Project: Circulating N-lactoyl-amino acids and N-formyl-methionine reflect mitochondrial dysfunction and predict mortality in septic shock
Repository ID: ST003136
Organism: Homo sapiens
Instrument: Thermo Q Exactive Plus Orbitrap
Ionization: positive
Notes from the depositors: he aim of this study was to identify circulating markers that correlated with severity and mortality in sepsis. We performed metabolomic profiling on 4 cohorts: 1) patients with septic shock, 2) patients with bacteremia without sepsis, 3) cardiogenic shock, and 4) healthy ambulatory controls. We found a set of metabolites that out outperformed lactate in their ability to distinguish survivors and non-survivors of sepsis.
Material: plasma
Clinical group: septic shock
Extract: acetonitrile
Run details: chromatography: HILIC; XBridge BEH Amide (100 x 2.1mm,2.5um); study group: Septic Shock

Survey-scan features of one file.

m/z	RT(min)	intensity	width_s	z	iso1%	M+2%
118.086	4.23	2.5e6	17	-	-	-
257.074	4.27	2.7e6	7	1	9	-
267.059	4.29	1.2e7	7	1	9	1
115.087	4.29	2.4e6	8	1	5	-
576.106	4.31	1.6e6	7	1	24	10
202.119	4.33	1.6e7	10	1	9	1
481.132	4.33	1.5e7	7	1	22	8
503.114	4.33	6.5e6	7	1	22	8
241.070	4.35	1.4e7	6	2	21	-
220.118	4.35	7.7e6	6	1	10	-
242.100	4.35	7.5e6	6	1	10	-
276.181	4.35	4.3e6	5	1	12	-
246.108	4.37	1.3e7	6	1	9	1
114.055	4.37	1.9e6	14	1	6	-
209.102	4.37	1.6e6	5	-	-	-
268.090	4.39	1.9e6	6	1	9	-
86.096	4.41	8.8e7	5	1	0	-
132.102	4.43	1.8e8	6	1	7	-
87.100	4.43	5.3e6	6	1	2	-
199.063	4.43	2.5e6	6	1	6	4
221.045	4.43	2.4e6	6	1	6	4
130.086	4.45	1.7e7	6	1	7	2
84.081	4.45	2.5e6	6	1	6	4
148.097	4.45	1.6e6	4	1	7	-
86.097	4.47	7.3e7	5	1	0	-
172.097	4.47	4.2e6	7	1	9	-
162.113	4.49	6.3e6	6	1	8	-
186.113	4.49	4.3e6	6	1	9	-
146.081	4.51	1.0e7	6	1	6	-
192.123	4.51	4.1e6	8	1	8	-
139.050	4.51	3.7e6	6	1	7	-
104.107	4.51	2.8e6	5	-	-	-
175.058	4.51	2.5e6	5	1	5	-
184.058	4.51	1.9e6	5	-	-	-
262.038	4.51	1.8e6	10	-	-	-
86.060	4.53	1.4e7	6	1	5	-
244.079	4.53	9.9e6	7	1	8	1
168.063	4.53	6.7e6	5	1	6	-
260.053	4.53	1.6e6	6	1	9	6
150.058	4.55	7.6e7	6	1	6	5
218.139	4.55	4.2e7	6	1	11	1
221.158	4.55	3.4e7	6	1	10	1
133.032	4.55	2.0e7	6	1	6	5
104.053	4.55	8.0e6	6	1	4	4
158.118	4.55	7.4e6	6	1	8	-
246.095	4.55	3.8e6	5	-	-	-
503.114	4.59	8.4e6	7	1	23	7
374.035	4.59	3.5e6	7	1	16	7
481.132	4.61	7.1e7	6	1	21	7
241.070	4.61	7.0e7	6	2	21	-
242.068	4.61	5.7e6	6	2	21	-
118.086	4.65	5.1e8	8	1	0	-
144.102	4.65	1.4e8	7	1	0	-
235.165	4.65	5.9e7	5	1	11	1
261.181	4.65	3.1e7	5	1	13	1
119.090	4.65	2.9e7	8	1	2	1
257.147	4.65	2.5e7	6	1	10	-
221.186	4.65	1.3e7	5	1	9	-
140.068	4.65	1.2e7	7	1	5	-
145.105	4.65	1.1e7	7	1	3	-
283.163	4.65	6.6e6	5	1	13	-
247.202	4.65	5.7e6	6	1	13	-
287.196	4.65	5.4e6	5	1	15	-
249.181	4.65	2.2e6	5	-	-	-
166.084	4.65	2.1e6	6	-	-	-
495.225	4.69	2.6e6	6	1	24	3
176.139	4.71	7.6e6	9	1	7	3
202.155	4.71	3.3e6	6	1	9	-
177.135	4.73	3.3e6	8	1	6	-
104.107	4.77	2.5e8	7	1	0	-
105.110	4.77	1.3e7	7	1	2	-
119.049	4.77	3.2e6	4	1	7	-
411.049	4.77	3.1e6	8	1	11	-
182.081	4.79	1.1e8	6	1	10	-
165.055	4.79	2.1e7	6	1	11	-
136.076	4.79	1.8e7	6	1	9	-
123.044	4.79	6.5e6	6	1	7	-
147.044	4.79	2.9e6	6	1	9	-
91.054	4.79	1.9e6	5	1	9	-
138.055	4.81	4.0e7	6	1	7	-
378.146	4.81	4.4e6	14	1	17	2
180.049	4.81	3.1e6	7	-	-	-
509.177	4.83	4.5e6	7	1	26	6
387.150	4.83	2.6e6	7	1	17	2
188.103	4.83	1.9e6	4	1	12	-
350.085	4.85	1.7e7	6	1	14	2
148.097	4.85	1.5e7	5	1	7	-
445.182	4.85	1.1e7	6	1	21	4
366.058	4.85	7.2e6	6	1	14	5
345.129	4.85	5.1e6	6	1	15	3
152.071	4.85	4.0e6	6	1	8	-
475.192	4.85	2.3e6	6	1	24	-
119.016	4.85	2.3e6	5	1	6	5
386.156	4.85	2.3e6	6	-	-	-
328.103	4.85	1.9e6	6	1	14	-
72.081	4.87	4.8e7	6	1	5	-
158.067	4.87	2.7e6	11	1	5	-
218.150	4.87	1.9e6	6	1	9	-
118.082	4.87	1.6e6	7	1	4	-
160.097	4.88	2.4e7	6	1	7	1
212.103	4.88	3.5e6	5	1	11	-
243.101	4.88	1.9e6	6	1	9	-
126.022	4.90	5.5e7	7	1	2	5
262.165	4.90	2.4e6	5	1	14	-
171.076	4.92	1.2e7	5	1	8	-
294.155	4.92	2.2e6	6	1	13	-
104.071	4.94	2.2e7	4	1	4	-
86.096	4.94	4.5e6	9	1	5	-
548.234	4.94	3.3e6	5	1	25	-
316.137	4.94	2.2e6	8	1	16	-
204.123	4.98	5.1e8	6	1	10	1
207.142	4.98	7.5e7	6	1	9	1
432.270	4.98	6.5e6	5	-	-	-
85.028	4.98	4.9e6	6	1	5	-
407.239	4.98	4.4e6	5	-	-	-
226.105	4.98	3.5e6	6	1	12	-
229.155	5.00	2.2e8	6	1	12	1
146.081	5.00	2.5e7	6	1	6	-
457.302	5.00	2.5e6	4	-	-	-
508.150	5.00	1.9e6	6	1	25	-
168.063	5.00	1.9e6	6	-	-	-
251.136	5.00	1.8e6	6	-	-	-
230.152	5.00	1.7e6	6	-	-	-
70.065	5.02	1.6e7	5	1	9	-
162.112	5.02	4.0e6	3	1	9	-
138.053	5.02	3.4e6	5	-	-	-
117.068	5.02	1.7e6	3	-	-	-
130.086	5.04	2.5e7	8	1	6	-
137.071	5.04	4.0e6	8	1	7	-
199.069	5.04	3.3e6	6	-	-	-
84.081	5.04	2.4e6	8	1	5	-
212.103	5.04	2.2e6	5	-	-	-
233.063	5.04	1.9e6	7	-	-	-
211.069	5.04	1.9e6	5	-	-	-
184.094	5.04	1.6e6	5	-	-	-
116.071	5.06	8.5e8	7	1	0	-
205.068	5.06	5.7e7	6	1	6	1
117.074	5.06	5.0e7	7	1	2	-
148.004	5.06	4.0e6	7	-	-	-
203.053	5.08	1.3e8	14	1	7	1
209.073	5.08	4.6e7	14	-	-	-
241.155	5.08	1.4e7	6	1	13	-
186.112	5.08	1.1e7	10	1	10	-
182.048	5.08	3.5e6	8	1	4	-
208.069	5.08	3.0e6	14	-	-	-
383.116	5.08	2.1e6	14	1	13	-
173.092	5.08	1.9e6	6	1	8	-
158.067	5.08	1.6e6	7	-	-	-
136.076	5.08	1.5e6	5	1	11	18
389.136	5.08	1.5e6	14	-	-	-
231.055	5.10	1.8e7	6	1	7	4
182.081	5.10	8.2e6	10	1	10	-
244.079	5.10	6.8e6	14	1	11	-
249.065	5.10	4.0e6	6	-	-	-
72.081	5.10	3.3e6	8	-	-	-
271.047	5.10	3.0e6	5	-	-	-
250.099	5.10	2.5e6	14	-	-	-
219.026	5.10	1.9e6	19	1	9	8
174.124	5.10	1.9e6	7	-	-	-
165.055	5.10	1.6e6	10	1	11	-
190.059	5.10	1.5e6	5	-	-	-
141.066	5.12	6.1e7	5	1	7	-
198.087	5.12	5.5e6	5	1	8	-
268.154	5.14	2.7e7	6	1	15	1
248.149	5.14	2.1e7	5	1	11	-
157.061	5.14	1.3e7	9	1	6	1
147.047	5.14	1.2e7	6	1	6	4
282.120	5.14	9.4e6	6	1	11	-
164.074	5.14	9.4e6	6	1	7	4
204.134	5.14	7.2e6	7	1	9	-
188.128	5.14	6.2e6	8	1	10	-
198.097	5.16	1.1e7	9	1	6	1
312.111	5.16	9.2e6	6	1	12	4
204.118	5.16	4.3e6	9	-	-	-
318.131	5.16	3.0e6	6	-	-	-
85.028	5.16	2.1e6	5	-	-	-
145.050	5.16	1.5e6	10	1	8	-
414.053	5.18	2.2e7	5	1	15	7
247.092	5.18	1.7e7	5	1	9	2
180.087	5.18	6.1e6	9	1	6	-
186.107	5.18	2.4e6	7	-	-	-
370.064	5.18	2.1e6	5	1	12	-
174.113	5.19	2.5e6	6	1	8	-
104.071	5.21	7.4e7	5	1	4	-
286.120	5.21	1.7e6	6	-	-	-
230.096	5.23	7.3e6	6	1	9	5
252.078	5.23	4.3e6	5	-	-	-
146.092	5.23	2.4e6	3	1	5	-
162.113	5.25	8.5e7	6	1	8	1
106.086	5.25	8.9e6	6	1	4	-
344.134	5.25	5.5e6	5	1	17	2
302.121	5.25	5.1e6	5	1	13	-
263.074	5.25	3.2e6	6	1	8	-
128.071	5.25	2.6e6	6	1	7	-
132.077	5.25	2.4e6	5	-	-	-
366.116	5.25	2.2e6	3	-	-	-
246.091	5.25	2.0e6	3	-	-	-
350.154	5.25	1.9e6	5	-	-	-
308.141	5.25	1.8e6	5	-	-	-
413.141	5.25	1.6e6	5	-	-	-
280.139	5.27	2.0e7	5	1	12	-
269.124	5.27	1.6e7	5	1	12	-
286.159	5.27	7.3e6	5	1	6	-
148.097	5.27	3.9e6	19	-	-	-
334.140	5.27	1.7e6	6	1	14	-
295.129	5.31	1.0e7	5	1	14	-
134.081	5.31	2.6e6	7	1	5	-
120.066	5.31	1.6e6	11	1	4	3
90.055	5.33	5.3e6	4	1	4	-
148.043	5.33	4.9e6	6	-	-	-
122.081	5.33	4.6e6	7	1	4	-
417.198	5.33	2.9e6	6	1	19	-
131.118	5.33	2.9e6	8	1	7	-
161.092	5.33	2.0e6	5	-	-	-
90.055	5.35	5.4e6	4	1	4	-
277.090	5.35	4.1e6	4	1	9	-
117.066	5.35	2.4e6	6	1	6	-
119.073	5.35	2.3e6	6	-	-	-
143.082	5.37	6.1e6	5	1	7	-
219.027	5.37	4.6e6	5	1	6	7
166.086	5.37	4.0e6	5	1	9	-
293.063	5.37	2.3e6	4	-	-	-
160.097	5.37	1.9e6	6	1	7	-
225.047	5.37	1.9e6	5	-	-	-
129.066	5.39	2.1e6	5	-	-	-
181.037	5.41	2.7e6	6	-	-	-
96.928	5.43	4.7e6	5	-	-	-
184.073	5.43	4.0e6	6	-	-	-
267.111	5.43	2.4e6	14	1	13	6
200.068	5.43	1.6e6	6	-	-	-
218.943	5.45	2.0e6	13	-	-	-
332.894	5.47	1.0e8	8	1	7	28
176.875	5.47	8.1e7	14	1	1	22
430.871	5.47	1.9e7	8	1	9	35
528.848	5.47	1.5e7	7	1	12	42
290.884	5.47	1.5e7	12	1	4	29
626.825	5.47	9.5e6	6	1	13	47
372.829	5.47	8.6e6	12	1	5	36
470.806	5.47	3.7e6	10	1	9	37
192.907	5.47	3.2e6	13	-	-	-
336.890	5.47	3.0e6	8	1	6	6
666.760	5.47	2.8e6	6	1	19	51
274.852	5.47	2.5e6	13	-	-	-
316.920	5.47	2.4e6	8	1	8	25
724.802	5.47	2.3e6	6	1	15	56
238.913	5.47	1.9e6	12	-	-	-
334.874	5.47	1.9e6	12	1	7	32
568.783	5.47	1.9e6	6	1	11	41
764.737	5.47	1.7e6	6	1	24	54
140.936	5.47	1.6e6	13	-	-	-
136.940	5.49	2.8e8	13	1	2	15
234.917	5.49	1.3e8	12	1	4	22
628.803	5.49	1.6e6	7	1	13	47
658.861	5.51	2.2e6	6	-	-	-
655.852	5.51	1.5e6	6	1	12	46
168.977	5.53	5.4e7	5	-	-	-
165.967	5.53	3.6e7	6	1	3	14
94.930	5.53	3.3e7	15	-	-	-
364.931	5.53	1.1e7	5	1	4	27
90.055	5.53	1.0e7	6	1	3	4
266.954	5.53	9.6e6	6	-	-	-
170.975	5.53	8.1e6	6	-	-	-
361.921	5.53	7.8e6	5	1	7	26
263.944	5.53	6.5e6	5	1	5	22
295.980	5.53	2.6e6	5	-	-	-
462.908	5.53	2.6e6	5	-	-	-
560.885	5.53	2.5e6	6	-	-	-
393.957	5.53	2.4e6	5	-	-	-
119.925	5.53	2.3e6	12	-	-	-
298.990	5.53	2.2e6	5	-	-	-
268.952	5.53	2.1e6	6	-	-	-
459.898	5.53	1.9e6	5	-	-	-
322.920	5.53	1.8e6	6	-	-	-
557.875	5.53	1.7e6	6	-	-	-
396.967	5.53	1.7e6	5	-	-	-
170.033	5.57	3.5e7	5	1	4	7
132.077	5.57	2.6e7	6	1	4	-
207.989	5.57	1.9e7	5	1	4	14
173.052	5.57	7.1e6	5	-	-	-
135.096	5.57	4.7e6	6	1	4	-
246.004	5.57	3.9e6	6	1	9	15
211.007	5.57	3.7e6	5	-	-	-
305.965	5.57	3.2e6	5	-	-	-
152.022	5.57	2.4e6	5	-	-	-
343.981	5.57	1.9e6	6	-	-	-
114.032	5.60	7.4e6	3	1	3	8
298.045	5.60	2.3e6	5	-	-	-
307.102	5.60	2.2e6	3	-	-	-
200.068	5.62	1.2e8	6	1	7	7
209.125	5.62	8.3e7	5	1	7	7
140.995	5.62	7.9e6	5	-	-	-
370.230	5.64	3.2e6	5	1	14	6
361.173	5.64	2.6e6	6	1	15	-
171.169	5.66	2.8e8	6	1	7	1
120.066	5.66	1.7e7	6	1	5	-
323.218	5.66	1.4e7	5	1	14	-
332.274	5.66	1.3e7	5	1	14	-
165.131	5.66	5.1e6	5	1	7	-
195.977	5.66	3.6e6	6	-	-	-
341.331	5.66	3.2e6	5	-	-	-
170.163	5.66	2.9e6	6	-	-	-
93.065	5.66	2.4e6	5	-	-	-
163.110	5.66	1.9e6	5	-	-	-
74.060	5.66	1.7e6	5	-	-	-
162.113	5.68	5.7e8	6	1	8	1
204.123	5.68	9.5e6	5	1	10	-
76.076	5.68	3.8e6	8	1	4	-
102.055	5.68	3.3e6	5	-	-	-
170.092	5.68	3.1e6	12	1	10	-
317.056	5.68	2.3e6	5	-	-	-
203.176	5.70	2.7e7	5	1	10	-
153.158	5.70	2.5e7	5	-	-	-
160.902	5.70	8.3e6	5	-	-	-
218.943	5.70	3.3e6	3	-	-	-
103.095	5.70	3.2e6	6	-	-	-
229.155	5.70	2.8e6	6	-	-	-
83.060	5.70	2.6e6	5	-	-	-
78.956	5.70	2.6e6	3	-	-	-
130.069	5.70	2.2e6	5	-	-	-
184.095	5.72	1.9e7	7	1	7	-
140.047	5.72	1.2e7	7	1	5	7
191.114	5.72	1.2e7	3	-	-	-
120.966	5.72	1.0e7	6	-	-	-
173.030	5.72	9.8e6	3	-	-	-
242.962	5.72	5.0e6	5	-	-	-
151.048	5.72	5.0e6	5	-	-	-
164.029	5.72	3.8e6	5	-	-	-
300.946	5.72	2.0e6	3	-	-	-
284.972	5.74	2.7e7	8	1	6	6
124.073	5.74	2.4e7	6	1	6	-
120.003	5.74	1.3e7	5	-	-	-
202.969	5.74	1.3e7	6	1	4	8
366.975	5.74	8.7e6	9	1	10	8
193.151	5.74	7.9e6	8	1	6	-
448.978	5.74	6.0e6	8	1	12	7
308.933	5.74	4.0e6	7	-	-	-
175.140	5.74	3.4e6	5	-	-	-
266.098	5.74	3.1e6	8	-	-	-
241.999	5.74	1.6e6	5	-	-	-
275.154	5.74	1.6e6	9	-	-	-
104.992	5.76	3.5e8	5	1	3	-
122.010	5.76	1.2e7	6	-	-	-
284.009	5.76	8.3e6	5	1	9	-
286.016	5.76	8.1e6	5	-	-	-
530.981	5.76	3.4e6	8	1	12	-
450.022	5.76	2.9e6	5	-	-	-
448.015	5.76	2.7e6	6	-	-	-
366.012	5.76	2.6e6	5	-	-	-
530.019	5.76	2.4e6	6	-	-	-
532.025	5.76	2.1e6	6	-	-	-
368.019	5.76	2.1e6	5	-	-	-
202.006	5.76	1.7e6	5	-	-	-
612.984	5.76	1.7e6	8	1	17	-
204.013	5.76	1.7e6	5	-	-	-
307.971	5.76	1.7e6	5	-	-	-
104.992	5.80	3.8e8	18	1	2	1
186.995	5.80	2.6e8	34	1	4	-
597.011	5.80	4.2e7	15	1	15	4
679.014	5.80	2.4e7	15	1	18	5
761.017	5.80	1.5e7	10	1	19	5
146.019	5.80	1.4e7	34	1	5	-
843.020	5.80	9.2e6	10	1	23	8
268.987	5.80	4.7e6	24	-	-	-
925.023	5.80	3.8e6	10	1	29	-
948.984	5.80	3.3e6	9	1	23	-
269.014	5.80	2.9e6	15	-	-	-
731.996	5.80	2.9e6	9	1	10	-
743.976	5.80	2.7e6	20	1	17	-
527.490	5.80	2.5e6	9	-	-	-
772.997	5.80	2.4e6	9	1	18	-
568.491	5.80	2.3e6	15	2	40	-
516.011	5.82	1.0e7	20	-	-	-
567.990	5.82	8.3e6	9	1	11	-
526.988	5.82	8.0e6	15	1	9	-
608.991	5.82	6.5e6	9	1	10	-
649.993	5.82	4.8e6	9	2	42	-
690.994	5.82	3.9e6	9	1	14	-
254.983	5.82	2.7e6	34	-	-	-
825.980	5.82	1.9e6	8	1	23	-
813.999	5.82	1.9e6	8	1	15	-
609.493	5.82	1.7e6	9	2	39	-
580.472	5.82	1.6e6	18	-	-	-
485.987	5.84	2.1e6	21	-	-	-
267.111	5.86	3.3e6	6	1	15	-
333.139	5.86	2.6e6	6	1	14	-
229.155	5.87	9.7e6	6	1	10	-
251.137	5.87	4.4e6	6	1	15	-
104.989	5.87	2.7e6	15	-	-	-
191.040	5.89	5.8e7	6	1	5	-
169.058	5.89	3.6e7	6	1	6	-
147.076	5.89	2.2e7	6	1	5	-
355.046	5.89	1.8e7	6	1	10	-
273.043	5.89	1.6e7	6	1	6	-
130.050	5.89	1.5e7	3	1	6	-
437.049	5.89	8.9e6	6	1	10	-
519.053	5.89	7.9e6	6	1	17	-
601.055	5.89	6.2e6	6	1	14	-
295.025	5.89	4.5e6	6	-	-	-
151.048	5.89	4.3e6	6	-	-	-
213.022	5.89	3.8e6	6	-	-	-
